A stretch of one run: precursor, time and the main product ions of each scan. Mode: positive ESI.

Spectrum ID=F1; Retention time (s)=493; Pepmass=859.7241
184.0736 | 17
385.2740 | 7
386.2769 | 8
474.3706 | 7
475.3679 | 4
758.5546 | 7
758.5967 | 4
764.4853 | 3
799.5809 | 4
801.6739 | 100
859.7196 | 28
$$$$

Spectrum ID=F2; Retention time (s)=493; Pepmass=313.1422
91.0557 | 82
149.0223 | 100
205.0874 | 33
239.0734 | 6
$$$$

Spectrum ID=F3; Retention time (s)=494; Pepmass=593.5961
59.0643 | 8
309.3279 | 8
310.3116 | 24
327.3430 | 8
593.5930 | 100
$$$$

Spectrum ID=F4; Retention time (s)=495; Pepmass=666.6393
59.0640 | 1
264.2666 | 3
265.2433 | 1
282.2726 | 4
300.2926 | 4
311.2949 | 6
318.3100 | 1
337.2731 | 8
369.3374 | 14
379.2515 | 1
445.3701 | 1
445.3936 | 1
630.6154 | 3
630.6521 | 2
631.5648 | 36
648.5576 | 3
648.6291 | 23
649.4098 | 1
649.5697 | 5
664.4659 | 2
664.5241 | 2
666.6335 | 100
$$$$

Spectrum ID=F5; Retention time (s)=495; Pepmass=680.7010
439.1978 | 4
439.2213 | 4
495.2700 | 20
551.3286 | 25
607.3906 | 38
663.4515 | 100
680.6948 | 7
$$$$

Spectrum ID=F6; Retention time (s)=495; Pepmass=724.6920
59.0629 | 14
88.1124 | 7
100.1142 | 6
334.2074 | 6
369.3489 | 3
423.3140 | 12
437.2192 | 5
467.3639 | 5
496.2738 | 7
551.3309 | 8
579.5273 | 8
605.5250 | 2
605.5540 | 19
608.3781 | 23
608.3984 | 17
609.5118 | 17
619.5974 | 19
664.4246 | 12
664.4590 | 23
664.4821 | 6
664.5168 | 4
724.6924 | 100
$$$$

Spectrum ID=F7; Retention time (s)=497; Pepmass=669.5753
59.0631 | 100
634.5959 | 69
$$$$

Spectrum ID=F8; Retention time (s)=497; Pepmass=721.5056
59.0615 | 2
88.1143 | 2
369.3473 | 5
370.3516 | 2
451.2196 | 2
579.4967 | 3
579.5358 | 2
580.5359 | 38
586.5981 | 2
604.6091 | 6
616.6007 | 6
719.3705 | 2
721.5085 | 100
$$$$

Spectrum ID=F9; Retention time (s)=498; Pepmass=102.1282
58.0682 | 4
60.0475 | 39
60.0842 | 42
74.0987 | 2
102.1295 | 100
$$$$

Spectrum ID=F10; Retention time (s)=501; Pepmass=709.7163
59.0620 | 2
88.1129 | 27
264.2720 | 3
319.2043 | 1
468.3594 | 1
529.8359 | 1
550.6248 | 3
552.3323 | 2
586.6094 | 3
592.5865 | 2
592.6087 | 1
594.5396 | 3
604.5954 | 20
604.6269 | 4
608.3973 | 1
610.6122 | 4
622.6335 | 6
656.6324 | 1
664.4582 | 2
692.4619 | 4
692.6698 | 11
709.7111 | 100
$$$$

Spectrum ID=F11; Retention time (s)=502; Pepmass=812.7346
184.0731 | 58
185.0773 | 4
264.2689 | 24
614.6216 | 14
616.6423 | 4
629.5403 | 4
632.6324 | 48
650.6532 | 4
670.6194 | 4
671.6248 | 35
752.6082 | 4
753.5403 | 8
794.6861 | 100
$$$$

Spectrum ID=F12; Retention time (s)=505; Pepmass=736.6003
88.1136 | 60
89.1181 | 7
178.9982 | 4
184.0719 | 6
264.2669 | 6
265.2688 | 6
315.1974 | 6
336.1869 | 6
351.2105 | 8
369.3517 | 100
412.2313 | 9
413.2648 | 5
431.2832 | 16
630.6092 | 9
631.6207 | 56
648.6166 | 9
649.6285 | 21
676.4673 | 5
676.4919 | 20
683.5607 | 7
701.5760 | 34
701.6281 | 5
$$$$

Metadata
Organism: Mus musculus
Study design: Lipidomics of plasma, kidney, sciatic nerve and retina from control (db/m) and diabetic (db/db) mice. The study compares diabetic with control animals within each tissue to look at microvascular complications.
Run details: material: plasma; enos background: +/+; health: diabetic; genotype: db/db
Title: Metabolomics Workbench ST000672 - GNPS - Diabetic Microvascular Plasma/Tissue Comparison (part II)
